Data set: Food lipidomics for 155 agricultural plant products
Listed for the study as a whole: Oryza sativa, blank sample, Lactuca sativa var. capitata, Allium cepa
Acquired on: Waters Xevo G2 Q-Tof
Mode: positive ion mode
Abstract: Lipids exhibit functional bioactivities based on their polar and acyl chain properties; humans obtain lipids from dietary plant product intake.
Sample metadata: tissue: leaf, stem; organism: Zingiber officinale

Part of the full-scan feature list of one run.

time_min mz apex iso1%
7.35 1012.8357 8.2e3 58
7.39 616.5668 1.0e4 47
7.39 599.5367 2.2e3 -
7.45 892.7366 3.2e4 62
7.45 934.7722 3.7e3 25
7.45 933.7582 2.7e3 -
7.45 1039.8639 2.3e3 21
7.45 749.6884 2.1e3 -
7.45 767.7184 1.9e3 -
7.47 784.7298 5.2e4 57
7.47 873.6037 5.8e3 43
7.47 749.6959 2.0e3 74
7.53 829.7016 9.5e3 58
7.55 829.7056 8.0e3 70
7.55 1108.8978 2.6e3 -
7.56 916.7966 2.0e3 59
7.61 630.5818 2.3e3 -
7.63 537.4405 2.2e4 27
7.65 536.4355 3.4e4 -
7.65 782.7155 4.8e3 72
7.65 535.4288 2.9e3 -
7.66 722.7103 2.4e3 -
7.66 581.4341 2.0e3 39
7.68 868.7391 1.3e4 58
7.68 909.7767 1.7e3 69
7.71 894.7548 7.8e4 63
7.71 936.7916 8.7e3 47
7.71 935.7822 8.4e3 -
7.71 1160.9317 2.8e3 59
7.71 899.7141 2.0e3 -
7.73 1122.9108 2.2e3 75
7.73 1010.8280 1.8e3 -
7.76 856.7378 4.4e3 -
7.80 921.7440 6.5e3 -
7.80 969.5937 2.4e3 62
7.80 972.5880 2.1e3 -
7.82 880.7168 4.7e4 63
7.82 863.6904 5.2e3 78
7.82 197.0799 3.8e3 -
7.83 844.7338 2.8e3 55
7.83 706.6518 2.2e3 55
7.87 766.6484 2.4e5 59
7.87 644.5971 1.3e4 53
7.87 855.5206 1.3e4 50
7.87 749.6229 8.0e3 55
7.87 808.6899 5.0e3 50
7.87 771.6011 3.1e3 52
7.87 794.6799 2.7e3 43
7.87 685.6271 2.5e3 47
7.87 627.5707 2.1e3 -
7.87 780.6660 1.9e3 69
7.87 885.7832 1.7e3 30
7.90 1136.9322 8.6e3 84
7.93 870.7538 4.3e4 67
7.93 912.7956 6.8e3 -
7.98 896.7690 1.2e5 63
7.98 938.8113 9.6e3 52
7.98 937.7998 8.4e3 -
7.98 944.8268 5.7e3 63
7.98 924.7973 3.1e3 48
7.98 901.7302 2.5e3 61
7.98 966.8066 2.4e3 -
7.98 1012.8494 1.9e3 93
7.98 910.7872 1.8e3 -
8.02 966.8252 2.2e3 -
8.03 832.7433 2.0e3 59
8.06 817.7595 3.6e3 64
8.06 820.7411 3.3e3 44
8.06 858.7556 2.0e3 39
8.07 852.7945 9.6e4 69
8.07 943.6689 8.4e3 60
8.07 941.6688 7.6e3 69
8.07 894.8345 3.4e3 49
8.07 893.8211 1.8e3 -
8.08 658.6123 2.5e3 -
8.08 834.7836 2.4e3 63
8.16 682.6488 6.0e3 -
8.19 846.7545 5.9e3 55
8.22 914.8083 1.1e4 60
8.22 988.8476 2.4e3 50
8.22 901.7995 2.2e3 -
8.23 872.7685 9.2e4 62
8.23 913.7990 8.6e3 -
8.23 877.7196 4.0e3 53
8.23 988.8649 2.6e3 46
8.23 901.8077 2.5e3 -
8.23 887.7876 1.8e3 -
8.24 942.8136 2.2e3 69
8.28 898.7848 2.2e4 61
8.28 940.8229 3.4e3 70
8.30 790.7800 5.4e3 58
8.30 939.8204 3.9e3 84
8.31 850.7776 7.4e3 74
8.34 796.7351 2.6e3 56
8.36 672.6273 7.5e3 55
8.41 822.7502 2.5e3 65
8.43 972.8575 1.7e3 -
8.48 889.7962 3.4e3 -
8.49 848.7678 2.6e4 55
8.49 890.8063 4.0e3 48
8.49 891.8211 1.9e3 23
8.55 874.7835 1.8e4 55
8.56 916.8239 2.7e3 54
8.56 915.8113 1.9e3 -
8.59 706.6448 2.1e3 -
8.60 706.6535 2.4e3 56
8.60 848.7513 2.9e3 -
8.60 834.7099 5.9e3 56
8.60 831.7198 3.5e3 47
8.61 409.3829 3.2e3 -
8.64 875.7759 1.8e3 -
8.65 942.8466 2.8e3 51
8.66 900.7987 1.1e4 66
8.69 920.8566 1.8e4 68
8.69 941.8423 3.7e3 -
8.70 926.8166 2.5e3 67
8.70 1009.7293 2.1e3 72
8.77 825.7717 3.0e3 29
8.80 964.8131 3.5e3 67
8.82 678.6109 2.0e3 64
8.84 850.7845 5.9e3 65
8.88 678.6236 2.0e3 -
8.95 876.8009 6.9e3 -
8.96 918.8441 2.4e3 -
8.96 858.8411 1.9e3 85
8.96 877.8035 4.5e3 -
8.97 409.3820 6.0e3 39
8.98 397.3868 2.5e3 -
8.99 902.8160 3.5e3 59
9.01 692.6332 1.1e4 51
9.03 397.3820 7.0e3 25
9.20 849.7555 2.3e3 -
9.22 680.6345 3.7e3 -
9.22 848.7501 3.7e3 -
9.24 383.3669 3.9e3 30
9.24 992.8421 3.5e3 -
9.24 681.6391 1.9e3 -
9.27 993.8453 2.5e3 -
9.29 993.8539 2.0e3 -
9.29 432.3550 1.8e3 -
9.30 879.8156 1.7e3 -
9.31 431.3510 4.6e3 -
9.32 878.8169 1.9e3 -
9.32 831.7214 8.8e3 60
9.32 830.7133 3.0e3 -
9.38 694.6498 2.0e4 48
9.40 397.3829 1.5e4 30
9.40 1371.2775 1.9e3 -
9.41 1371.2615 2.4e3 68
9.41 904.8368 1.8e3 -
9.44 696.6515 1.8e3 -
9.73 1020.8794 4.4e3 58
9.89 397.3827 1.8e3 -
10.80 1244.0558 2.2e3 82
11.08 890.8871 5.6e3 -
11.10 891.8890 3.5e3 -
11.32 1244.0509 5.3e3 88
11.33 1276.0446 1.7e3 96
11.35 1246.0578 2.3e3 53
